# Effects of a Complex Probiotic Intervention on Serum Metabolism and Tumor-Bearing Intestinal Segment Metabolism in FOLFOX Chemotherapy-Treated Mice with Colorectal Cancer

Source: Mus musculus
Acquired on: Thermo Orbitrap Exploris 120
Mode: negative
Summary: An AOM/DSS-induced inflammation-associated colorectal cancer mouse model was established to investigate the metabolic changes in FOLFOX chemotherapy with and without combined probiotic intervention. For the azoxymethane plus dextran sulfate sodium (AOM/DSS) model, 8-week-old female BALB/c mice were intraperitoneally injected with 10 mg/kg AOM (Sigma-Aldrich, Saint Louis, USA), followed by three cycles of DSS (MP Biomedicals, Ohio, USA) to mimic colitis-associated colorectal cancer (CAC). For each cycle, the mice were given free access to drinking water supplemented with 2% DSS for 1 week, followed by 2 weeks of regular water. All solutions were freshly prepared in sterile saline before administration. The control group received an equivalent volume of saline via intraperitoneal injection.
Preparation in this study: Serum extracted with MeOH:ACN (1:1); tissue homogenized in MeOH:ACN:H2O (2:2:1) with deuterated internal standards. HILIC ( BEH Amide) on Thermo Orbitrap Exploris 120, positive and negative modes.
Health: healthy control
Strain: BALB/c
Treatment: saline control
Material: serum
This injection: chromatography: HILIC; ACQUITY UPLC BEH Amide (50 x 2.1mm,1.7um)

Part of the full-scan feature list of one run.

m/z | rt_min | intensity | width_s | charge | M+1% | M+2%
86.997 | 0.82 | 1.2e5 | 7 | - | - | -
183.005 | 0.82 | 1.1e5 | 6 | - | - | -
449.325 | 0.82 | 8.6e4 | 5 | - | - | -
341.268 | 0.84 | 1.9e6 | 3 | - | - | -
169.011 | 0.84 | 1.8e6 | 17 | 1 | 6 | -
255.046 | 0.84 | 1.5e6 | 26 | 1 | 7 | -
212.980 | 0.84 | 1.3e6 | 9 | 1 | 7 | -
87.005 | 0.84 | 9.3e5 | 5 | - | - | -
359.188 | 0.84 | 6.2e5 | 3 | - | - | -
369.227 | 0.84 | 4.8e5 | 12 | 1 | 20 | -
375.181 | 0.84 | 4.6e5 | 5 | - | - | -
321.136 | 0.84 | 3.7e5 | 5 | - | - | -
112.015 | 0.84 | 2.6e5 | 5 | - | - | -
235.045 | 0.84 | 2.2e5 | 10 | - | - | -
187.959 | 0.84 | 2.1e5 | 11 | - | - | -
893.566 | 0.84 | 2.0e5 | 11 | - | - | -
361.235 | 0.84 | 1.8e5 | 3 | - | - | -
367.211 | 0.84 | 1.5e5 | 23 | - | - | -
132.867 | 0.84 | 1.4e5 | 10 | - | - | -
229.019 | 0.84 | 1.4e5 | 9 | - | - | -
243.159 | 0.84 | 1.3e5 | 5 | - | - | -
279.082 | 0.84 | 1.3e5 | 7 | - | - | -
134.865 | 0.84 | 1.3e5 | 5 | - | - | -
175.941 | 0.84 | 1.3e5 | 9 | - | - | -
509.382 | 0.84 | 9.4e4 | 3 | - | - | -
339.253 | 0.85 | 1.2e6 | 3 | - | - | -
868.564 | 0.85 | 8.1e5 | 10 | - | - | -
200.128 | 0.85 | 7.3e5 | 18 | 1 | 16 | -
272.991 | 0.85 | 4.2e5 | 9 | - | - | -
897.602 | 0.85 | 3.6e5 | 11 | 1 | 47 | -
143.071 | 0.85 | 3.3e5 | 2 | - | - | -
331.190 | 0.85 | 3.0e5 | 3 | - | - | -
135.066 | 0.85 | 2.8e5 | 4 | - | - | -
195.086 | 0.85 | 2.7e5 | 5 | - | - | -
899.680 | 0.85 | 2.6e5 | 11 | 1 | 61 | -
518.391 | 0.85 | 2.5e5 | 3 | - | - | -
595.491 | 0.85 | 2.4e5 | 7 | - | - | -
787.538 | 0.85 | 2.0e5 | 11 | - | - | -
250.056 | 0.85 | 1.8e5 | 13 | - | - | -
170.996 | 0.85 | 1.5e5 | 5 | - | - | -
515.372 | 0.85 | 1.4e5 | 7 | - | - | -
174.055 | 0.86 | 8.2e5 | 3 | - | - | -
325.237 | 0.86 | 6.1e5 | 3 | - | - | -
171.985 | 0.86 | 5.5e5 | 11 | - | - | -
244.997 | 0.86 | 5.4e5 | 17 | - | - | -
329.232 | 0.86 | 4.7e5 | 5 | - | - | -
290.142 | 0.86 | 4.4e5 | 21 | - | - | -
300.986 | 0.86 | 3.7e5 | 5 | - | - | -
227.091 | 0.86 | 3.3e5 | 3 | - | - | -
307.004 | 0.86 | 2.9e5 | 7 | - | - | -
489.356 | 0.86 | 1.9e5 | 4 | - | - | -
254.014 | 0.86 | 1.8e5 | 20 | - | - | -
465.284 | 0.86 | 1.4e5 | 4 | - | - | -
365.088 | 0.86 | 1.4e5 | 5 | - | - | -
533.383 | 0.86 | 1.3e5 | 3 | - | - | -
432.975 | 0.86 | 1.3e5 | 5 | - | - | -
417.299 | 0.86 | 1.0e5 | 11 | - | - | -
445.330 | 0.86 | 9.0e4 | 3 | - | - | -
360.933 | 0.86 | 8.4e4 | 5 | - | - | -
257.175 | 0.87 | 1.9e6 | 4 | 1 | 15 | -
377.268 | 0.87 | 1.5e6 | 5 | 1 | 28 | -
555.315 | 0.87 | 7.4e5 | 5 | 1 | 38 | -
228.159 | 0.87 | 6.3e5 | 3 | - | - | -
327.252 | 0.87 | 4.1e5 | 3 | - | - | -
319.121 | 0.87 | 1.1e5 | 3 | - | - | -
277.216 | 0.87 | 1.1e5 | 17 | - | - | -
259.190 | 0.88 | 5.5e5 | 4 | - | - | -
389.107 | 0.88 | 3.5e5 | 5 | - | - | -
287.185 | 0.88 | 2.6e5 | 4 | - | - | -
345.092 | 0.88 | 2.0e5 | 3 | - | - | -
619.282 | 0.88 | 1.1e5 | 11 | - | - | -
173.117 | 0.89 | 1.0e6 | 4 | - | - | -
99.008 | 0.89 | 1.0e6 | 9 | - | - | -
361.112 | 0.89 | 4.6e5 | 5 | - | - | -
301.091 | 0.89 | 4.3e5 | 5 | - | - | -
257.076 | 0.89 | 3.0e5 | 6 | - | - | -
417.025 | 0.89 | 2.7e5 | 7 | - | - | -
294.929 | 0.89 | 2.4e5 | 11 | - | - | -
433.001 | 0.89 | 2.2e5 | 5 | - | - | -
296.926 | 0.89 | 1.9e5 | 10 | - | - | -
214.978 | 0.89 | 1.2e5 | 6 | - | - | -
323.002 | 0.90 | 7.7e5 | 7 | - | - | -
87.015 | 0.90 | 3.4e5 | 7 | - | - | -
501.281 | 0.90 | 3.0e5 | 3 | - | - | -
1002.588 | 0.90 | 2.5e5 | 7 | - | - | -
87.029 | 0.90 | 2.1e5 | 11 | - | - | -
86.987 | 0.90 | 1.9e5 | 12 | - | - | -
116.043 | 0.90 | 1.5e5 | 20 | - | - | -
411.009 | 0.90 | 1.5e5 | 6 | - | - | -
103.040 | 0.90 | 1.5e5 | 21 | - | - | -
1039.569 | 0.90 | 1.3e5 | 6 | - | - | -
392.005 | 0.90 | 1.1e5 | 7 | - | - | -
761.522 | 0.90 | 1.1e5 | 12 | - | - | -
179.996 | 0.90 | 9.1e4 | 17 | - | - | -
82.954 | 0.90 | 8.7e4 | 11 | - | - | -
569.331 | 0.91 | 1.3e6 | 4 | 1 | 31 | -
479.299 | 0.91 | 7.8e5 | 4 | 1 | 35 | -
87.012 | 0.91 | 7.8e5 | 5 | - | - | -
121.999 | 0.91 | 4.3e5 | 6 | - | - | -
139.001 | 0.91 | 4.2e5 | 6 | - | - | -
363.072 | 0.91 | 2.7e5 | 16 | - | - | -
487.269 | 0.91 | 2.4e5 | 7 | - | - | -
611.304 | 0.91 | 2.2e5 | 4 | - | - | -
473.287 | 0.91 | 1.9e5 | 3 | - | - | -
411.038 | 0.91 | 1.8e5 | 6 | - | - | -
1174.610 | 0.91 | 1.7e5 | 3 | - | - | -
517.255 | 0.91 | 1.6e5 | 5 | - | - | -
324.064 | 0.91 | 1.5e5 | 9 | - | - | -
116.934 | 0.91 | 1.5e5 | 6 | - | - | -
683.098 | 0.91 | 1.3e5 | 24 | - | - | -
627.278 | 0.91 | 1.1e5 | 3 | - | - | -
490.983 | 0.91 | 1.1e5 | 5 | - | - | -
407.979 | 0.91 | 1.1e5 | 8 | - | - | -
485.275 | 0.91 | 7.9e4 | 5 | - | - | -
282.008 | 0.92 | 2.0e6 | 8 | - | - | -
154.025 | 0.92 | 1.8e6 | 6 | 1 | 7 | -
637.071 | 0.92 | 1.7e6 | 4 | 1 | 20 | 6
982.620 | 0.92 | 1.6e6 | 6 | 1 | 53 | 31
518.002 | 0.92 | 1.3e6 | 6 | 1 | 14 | 9
669.019 | 0.92 | 8.8e5 | 5 | 1 | 22 | 20
502.028 | 0.92 | 7.1e5 | 7 | 1 | 19 | -
297.982 | 0.92 | 6.5e5 | 8 | - | - | -
617.270 | 0.92 | 6.5e5 | 19 | 1 | 35 | -
285.963 | 0.92 | 5.8e5 | 6 | - | - | -
533.976 | 0.92 | 5.3e5 | 5 | - | - | -
543.022 | 0.92 | 5.3e5 | 5 | - | - | -
978.588 | 0.92 | 5.0e5 | 6 | 1 | 53 | -
229.143 | 0.92 | 4.7e5 | 15 | - | - | -
527.048 | 0.92 | 4.5e5 | 5 | - | - | -
1006.620 | 0.92 | 3.8e5 | 7 | 1 | 66 | -
1009.703 | 0.92 | 2.9e5 | 6 | 1 | 54 | -
873.065 | 0.92 | 2.6e5 | 4 | - | - | -
889.038 | 0.92 | 2.4e5 | 3 | - | - | -
287.961 | 0.92 | 2.3e5 | 6 | - | - | -
930.592 | 0.92 | 2.2e5 | 5 | 1 | 73 | -
738.022 | 0.92 | 2.1e5 | 5 | - | - | -
127.014 | 0.92 | 2.0e5 | 6 | - | - | -
377.052 | 0.92 | 2.0e5 | 10 | - | - | -
456.990 | 0.92 | 1.9e5 | 5 | - | - | -
558.996 | 0.92 | 1.9e5 | 5 | - | - | -
254.989 | 0.92 | 1.9e5 | 8 | - | - | -
602.979 | 0.92 | 1.7e5 | 7 | - | - | -
887.559 | 0.92 | 1.6e5 | 26 | - | - | -
857.092 | 0.92 | 1.6e5 | 3 | - | - | -
355.019 | 0.92 | 1.6e5 | 7 | - | - | -
162.982 | 0.92 | 1.5e5 | 25 | - | - | -
331.247 | 0.92 | 1.4e5 | 5 | - | - | -
383.014 | 0.92 | 1.3e5 | 7 | - | - | -
87.030 | 0.92 | 1.2e5 | 7 | - | - | -
115.051 | 0.92 | 1.1e5 | 3 | - | - | -
852.536 | 0.92 | 1.0e5 | 13 | - | - | -
422.980 | 0.92 | 8.1e4 | 5 | - | - | -
424.086 | 0.94 | 4.0e5 | 7 | - | - | -
980.603 | 0.94 | 3.9e5 | 5 | 1 | 51 | -
281.088 | 0.94 | 3.9e5 | 7 | - | - | -
618.953 | 0.94 | 2.4e5 | 7 | - | - | -
335.077 | 0.94 | 2.1e5 | 13 | - | - | -
577.372 | 0.94 | 2.0e5 | 21 | - | - | -
1003.592 | 0.94 | 1.9e5 | 6 | - | - | -
375.077 | 0.94 | 1.3e5 | 7 | - | - | -
860.533 | 0.94 | 1.3e5 | 19 | - | - | -
172.040 | 0.94 | 1.3e5 | 11 | - | - | -
718.536 | 0.94 | 1.1e5 | 8 | - | - | -
330.037 | 0.94 | 9.8e4 | 9 | - | - | -
205.159 | 0.95 | 3.2e5 | 23 | - | - | -
378.083 | 0.95 | 2.1e5 | 8 | - | - | -
440.060 | 0.95 | 2.0e5 | 8 | - | - | -
192.050 | 0.95 | 1.9e5 | 4 | - | - | -
753.996 | 0.95 | 1.9e5 | 5 | - | - | -
164.056 | 0.95 | 1.6e5 | 3 | - | - | -
366.985 | 0.95 | 1.5e5 | 9 | - | - | -
499.054 | 0.95 | 1.2e5 | 6 | - | - | -
128.046 | 0.95 | 1.2e5 | 9 | - | - | -
146.045 | 0.95 | 1.2e5 | 11 | - | - | -
350.088 | 0.95 | 1.1e5 | 5 | - | - | -
475.009 | 0.95 | 1.1e5 | 4 | - | - | -
407.006 | 0.95 | 1.0e5 | 3 | - | - | -
124.040 | 0.95 | 9.2e4 | 11 | - | - | -
72.017 | 0.95 | 7.3e4 | 3 | - | - | -
279.033 | 0.96 | 6.8e5 | 10 | - | - | -
186.987 | 0.96 | 2.6e5 | 9 | - | - | -
382.959 | 0.96 | 1.7e5 | 9 | - | - | -
130.022 | 0.96 | 1.5e5 | 20 | - | - | -
186.055 | 0.96 | 1.4e5 | 11 | - | - | -
171.052 | 0.96 | 1.3e5 | 12 | - | - | -
242.175 | 0.96 | 1.2e5 | 9 | - | - | -
296.984 | 0.96 | 1.2e5 | 8 | - | - | -
281.013 | 0.96 | 1.1e5 | 10 | - | - | -
383.116 | 0.96 | 1.1e5 | 9 | - | - | -
128.035 | 0.96 | 1.1e5 | 16 | - | - | -
295.007 | 0.96 | 1.0e5 | 8 | - | - | -
743.539 | 0.96 | 9.8e4 | 8 | - | - | -
538.290 | 0.96 | 8.2e4 | 8 | - | - | -
149.027 | 0.97 | 2.9e5 | 14 | - | - | -
314.063 | 0.97 | 2.4e5 | 12 | - | - | -
114.936 | 0.97 | 1.7e5 | 5 | - | - | -
847.624 | 0.97 | 1.7e5 | 13 | - | - | -
467.936 | 0.97 | 9.6e4 | 10 | - | - | -
417.320 | 0.97 | 8.8e4 | 11 | - | - | -
535.398 | 0.97 | 8.6e4 | 4 | - | - | -
578.375 | 0.97 | 8.5e4 | 9 | - | - | -
290.087 | 0.98 | 2.1e5 | 4 | - | - | -
583.224 | 0.98 | 2.1e5 | 5 | - | - | -
238.047 | 0.98 | 1.5e5 | 5 | - | - | -
473.201 | 0.98 | 1.4e5 | 5 | - | - | -
262.092 | 0.98 | 1.3e5 | 4 | - | - | -
206.048 | 0.98 | 1.2e5 | 12 | - | - | -
397.124 | 0.98 | 9.2e4 | 9 | - | - | -
185.117 | 0.98 | 7.5e4 | 5 | - | - | -
202.071 | 0.99 | 8.9e5 | 5 | 1 | 10 | -
465.302 | 0.99 | 6.8e5 | 3 | - | - | -
382.113 | 0.99 | 5.1e5 | 13 | - | - | -
445.206 | 0.99 | 3.8e5 | 6 | - | - | -
265.065 | 0.99 | 1.8e5 | 6 | - | - | -
870.618 | 0.99 | 1.7e5 | 15 | - | - | -
641.088 | 0.99 | 1.3e5 | 21 | - | - | -
863.562 | 0.99 | 1.2e5 | 17 | - | - | -
962.630 | 0.99 | 1.0e5 | 8 | - | - | -
398.933 | 0.99 | 9.8e4 | 7 | - | - | -
153.016 | 0.99 | 9.5e4 | 8 | - | - | -
143.034 | 0.99 | 9.5e4 | 14 | - | - | -
106.041 | 0.99 | 8.2e4 | 7 | - | - | -
126.019 | 0.99 | 8.2e4 | 11 | - | - | -
148.040 | 0.99 | 7.3e4 | 7 | - | - | -
389.268 | 0.99 | 6.8e4 | 3 | - | - | -
112.040 | 0.99 | 6.7e4 | 5 | - | - | -
205.069 | 1.00 | 6.9e5 | 12 | - | - | -
137.986 | 1.00 | 6.3e5 | 25 | - | - | -
201.025 | 1.00 | 3.3e5 | 18 | - | - | -
448.181 | 1.00 | 1.8e5 | 6 | - | - | -
457.279 | 1.00 | 1.0e5 | 9 | - | - | -
165.040 | 1.00 | 7.6e4 | 7 | - | - | -
231.977 | 1.00 | 6.9e4 | 6 | - | - | -
116.050 | 1.00 | 6.9e4 | 3 | - | - | -
256.058 | 1.00 | 6.3e4 | 5 | - | - | -
763.507 | 1.00 | 6.2e4 | 5 | - | - | -
267.107 | 1.01 | 6.1e5 | 9 | - | - | -
286.068 | 1.01 | 2.1e5 | 10 | - | - | -
145.050 | 1.01 | 1.7e5 | 8 | - | - | -
380.173 | 1.01 | 1.3e5 | 13 | - | - | -
232.924 | 1.01 | 1.1e5 | 6 | - | - | -
287.185 | 1.01 | 8.6e4 | 6 | - | - | -
302.042 | 1.01 | 8.0e4 | 6 | - | - | -
174.992 | 1.01 | 7.7e4 | 5 | - | - | -
217.002 | 1.02 | 1.5e6 | 16 | - | - | -
295.102 | 1.02 | 5.3e5 | 11 | - | - | -
235.972 | 1.02 | 3.2e5 | 12 | - | - | -
380.086 | 1.02 | 1.9e5 | 4 | - | - | -
125.024 | 1.02 | 1.8e5 | 11 | - | - | -
227.052 | 1.02 | 1.5e5 | 9 | - | - | -
310.113 | 1.02 | 1.5e5 | 9 | - | - | -
324.073 | 1.02 | 1.2e5 | 5 | - | - | -
232.975 | 1.02 | 8.7e4 | 4 | - | - | -
182.988 | 1.02 | 7.3e4 | 12 | - | - | -
163.024 | 1.02 | 6.9e4 | 10 | - | - | -
242.069 | 1.04 | 8.3e5 | 6 | - | - | -
313.237 | 1.04 | 3.3e5 | 9 | - | - | -
270.064 | 1.04 | 2.4e5 | 5 | - | - | -
228.159 | 1.04 | 1.0e5 | 5 | - | - | -
331.102 | 1.04 | 9.9e4 | 4 | - | - | -
184.051 | 1.04 | 9.7e4 | 12 | - | - | -
308.116 | 1.04 | 9.4e4 | 3 | - | - | -
762.582 | 1.04 | 7.6e4 | 5 | - | - | -
116.934 | 1.04 | 7.4e4 | 5 | - | - | -
186.087 | 1.04 | 7.2e4 | 7 | - | - | -
168.033 | 1.05 | 1.3e6 | 6 | - | - | -
146.965 | 1.05 | 1.2e6 | 10 | - | - | -
137.035 | 1.05 | 6.5e5 | 5 | - | - | -
162.939 | 1.05 | 2.0e5 | 11 | - | - | -
191.082 | 1.05 | 1.6e5 | 5 | - | - | -
194.045 | 1.05 | 1.6e5 | 18 | - | - | -
143.991 | 1.05 | 1.4e5 | 8 | - | - | -
109.040 | 1.05 | 1.4e5 | 22 | - | - | -
245.043 | 1.05 | 1.4e5 | 7 | - | - | -
387.122 | 1.05 | 1.2e5 | 3 | - | - | -
271.081 | 1.05 | 1.2e5 | 4 | - | - | -
199.169 | 1.05 | 1.2e5 | 21 | - | - | -
289.043 | 1.05 | 1.1e5 | 5 | - | - | -
158.988 | 1.05 | 1.1e5 | 9 | - | - | -
914.549 | 1.05 | 9.2e4 | 10 | - | - | -
226.047 | 1.05 | 9.2e4 | 7 | - | - | -
858.620 | 1.05 | 8.6e4 | 7 | - | - | -
259.042 | 1.05 | 8.1e4 | 7 | - | - | -
234.975 | 1.05 | 7.9e4 | 9 | - | - | -
846.619 | 1.06 | 4.0e5 | 14 | - | - | -
478.292 | 1.06 | 1.4e5 | 13 | - | - | -
898.583 | 1.06 | 1.4e5 | 6 | - | - | -
199.058 | 1.06 | 1.3e5 | 9 | - | - | -
218.006 | 1.06 | 1.3e5 | 12 | - | - | -
301.092 | 1.06 | 1.1e5 | 4 | - | - | -
127.051 | 1.06 | 9.7e4 | 9 | - | - | -
114.019 | 1.06 | 9.6e4 | 11 | - | - | -
254.062 | 1.06 | 9.0e4 | 8 | - | - | -
250.967 | 1.06 | 8.5e4 | 5 | - | - | -
112.999 | 1.06 | 8.3e4 | 7 | - | - | -
267.122 | 1.06 | 8.3e4 | 7 | - | - | -
503.240 | 1.06 | 8.2e4 | 3 | - | - | -
203.128 | 1.06 | 7.9e4 | 5 | - | - | -
802.569 | 1.06 | 6.6e4 | 3 | - | - | -
857.673 | 1.06 | 6.3e4 | 4 | - | - | -
156.990 | 1.07 | 1.3e6 | 11 | - | - | -
147.066 | 1.07 | 2.4e5 | 14 | - | - | -
193.050 | 1.07 | 1.9e5 | 7 | - | - | -
865.640 | 1.07 | 1.9e5 | 7 | 1 | 59 | -
223.019 | 1.07 | 1.4e5 | 7 | - | - | -
191.001 | 1.07 | 1.4e5 | 6 | - | - | -
114.935 | 1.07 | 1.4e5 | 5 | - | - | -
560.324 | 1.07 | 1.3e5 | 3 | - | - | -
593.271 | 1.07 | 1.3e5 | 11 | - | - | -
892.610 | 1.07 | 1.3e5 | 14 | - | - | -
172.990 | 1.07 | 1.2e5 | 7 | - | - | -
167.034 | 1.07 | 1.2e5 | 7 | - | - | -
130.087 | 1.07 | 1.1e5 | 13 | - | - | -
253.018 | 1.07 | 1.1e5 | 4 | - | - | -
253.071 | 1.07 | 1.1e5 | 4 | - | - | -
926.611 | 1.07 | 9.9e4 | 9 | - | - | -
111.008 | 1.07 | 9.1e4 | 11 | - | - | -
162.055 | 1.07 | 9.1e4 | 9 | - | - | -
337.118 | 1.07 | 8.6e4 | 11 | - | - | -
331.190 | 1.07 | 8.2e4 | 7 | - | - | -
882.547 | 1.07 | 7.3e4 | 5 | - | - | -
218.092 | 1.07 | 6.5e4 | 5 | - | - | -
555.315 | 1.08 | 1.9e6 | 5 | 1 | 31 | 6
459.271 | 1.08 | 6.6e5 | 5 | 1 | 25 | -
327.092 | 1.08 | 6.1e5 | 5 | 1 | 12 | -
159.029 | 1.08 | 4.8e5 | 14 | - | - | -
212.040 | 1.08 | 3.1e5 | 7 | - | - | -
475.245 | 1.08 | 2.8e5 | 5 | - | - | -
354.118 | 1.08 | 2.0e5 | 6 | - | - | -
337.235 | 1.08 | 1.9e5 | 12 | - | - | -
473.256 | 1.08 | 1.6e5 | 7 | 1 | 49 | -
177.022 | 1.08 | 1.5e5 | 10 | - | - | -
539.248 | 1.08 | 1.4e5 | 5 | - | - | -
238.064 | 1.08 | 1.3e5 | 14 | - | - | -
251.058 | 1.08 | 1.3e5 | 4 | - | - | -
870.676 | 1.08 | 1.1e5 | 12 | - | - | -
195.050 | 1.08 | 1.1e5 | 6 | - | - | -
873.699 | 1.08 | 1.0e5 | 8 | - | - | -
462.246 | 1.08 | 9.8e4 | 3 | - | - | -
102.027 | 1.08 | 9.7e4 | 4 | - | - | -
473.287 | 1.08 | 8.8e4 | 6 | - | - | -
862.549 | 1.08 | 7.2e4 | 9 | - | - | -
299.097 | 1.09 | 1.4e6 | 4 | 1 | 12 | -
541.336 | 1.09 | 4.7e5 | 4 | 1 | 34 | -
405.284 | 1.09 | 3.8e5 | 5 | 1 | 21 | -
511.253 | 1.09 | 2.1e5 | 5 | - | - | -
433.315 | 1.09 | 2.0e5 | 5 | - | - | -
239.076 | 1.09 | 1.9e5 | 5 | - | - | -
431.300 | 1.09 | 1.6e5 | 6 | - | - | -
429.284 | 1.09 | 1.6e5 | 5 | - | - | -
867.656 | 1.09 | 1.3e5 | 5 | - | - | -
341.268 | 1.09 | 1.3e5 | 11 | - | - | -
863.625 | 1.09 | 1.0e5 | 6 | - | - | -
200.046 | 1.09 | 6.4e4 | 6 | - | - | -
331.077 | 1.10 | 5.8e5 | 3 | - | - | -
163.060 | 1.10 | 3.0e5 | 5 | - | - | -
435.226 | 1.10 | 2.2e5 | 4 | - | - | -
132.946 | 1.10 | 1.5e5 | 3 | - | - | -
188.034 | 1.10 | 1.3e5 | 15 | - | - | -
134.047 | 1.10 | 1.2e5 | 6 | - | - | -
135.066 | 1.10 | 1.1e5 | 3 | - | - | -
329.189 | 1.10 | 1.1e5 | 10 | - | - | -
339.253 | 1.10 | 9.5e4 | 9 | - | - | -
201.066 | 1.10 | 6.8e4 | 8 | - | - | -
361.200 | 1.11 | 1.5e6 | 7 | 1 | 27 | -
303.082 | 1.11 | 1.1e6 | 3 | 1 | 13 | -
325.064 | 1.11 | 7.6e5 | 3 | - | - | -
111.019 | 1.11 | 7.2e5 | 3 | - | - | -
301.019 | 1.11 | 4.5e5 | 3 | - | - | -
621.337 | 1.11 | 4.3e5 | 3 | - | - | -
363.216 | 1.11 | 3.9e5 | 17 | 1 | 29 | -
487.130 | 1.11 | 3.8e5 | 3 | - | - | -
116.972 | 1.11 | 3.6e5 | 5 | - | - | -
424.196 | 1.11 | 3.1e5 | 7 | 1 | 22 | -
341.038 | 1.11 | 2.9e5 | 3 | - | - | -
316.993 | 1.11 | 2.2e5 | 3 | - | - | -
223.081 | 1.11 | 2.0e5 | 5 | - | - | -
451.201 | 1.11 | 2.0e5 | 4 | - | - | -
476.277 | 1.11 | 1.8e5 | 11 | - | - | -
218.025 | 1.11 | 1.4e5 | 4 | - | - | -
898.539 | 1.11 | 1.4e5 | 5 | - | - | -
118.969 | 1.11 | 1.3e5 | 3 | - | - | -
511.157 | 1.11 | 1.2e5 | 3 | - | - | -
333.995 | 1.11 | 1.1e5 | 3 | - | - | -
552.308 | 1.11 | 9.5e4 | 11 | - | - | -
144.030 | 1.11 | 6.9e4 | 10 | - | - | -
119.946 | 1.12 | 9.4e5 | 5 | - | - | -
236.092 | 1.12 | 7.5e5 | 6 | 1 | 13 | -
123.901 | 1.12 | 6.4e5 | 8 | - | - | -
226.011 | 1.12 | 3.9e5 | 11 | - | - | -
135.920 | 1.12 | 3.4e5 | 4 | - | - | -
121.943 | 1.12 | 3.2e5 | 5 | - | - | -
605.269 | 1.12 | 3.2e5 | 3 | 1 | 40 | -
452.277 | 1.12 | 2.7e5 | 8 | 1 | 31 | -
198.017 | 1.12 | 2.4e5 | 9 | - | - | -
367.043 | 1.12 | 2.0e5 | 3 | - | - | -
237.123 | 1.12 | 1.7e5 | 15 | - | - | -
154.036 | 1.12 | 1.6e5 | 14 | - | - | -
244.058 | 1.12 | 1.5e5 | 3 | - | - | -
138.019 | 1.12 | 1.5e5 | 24 | - | - | -
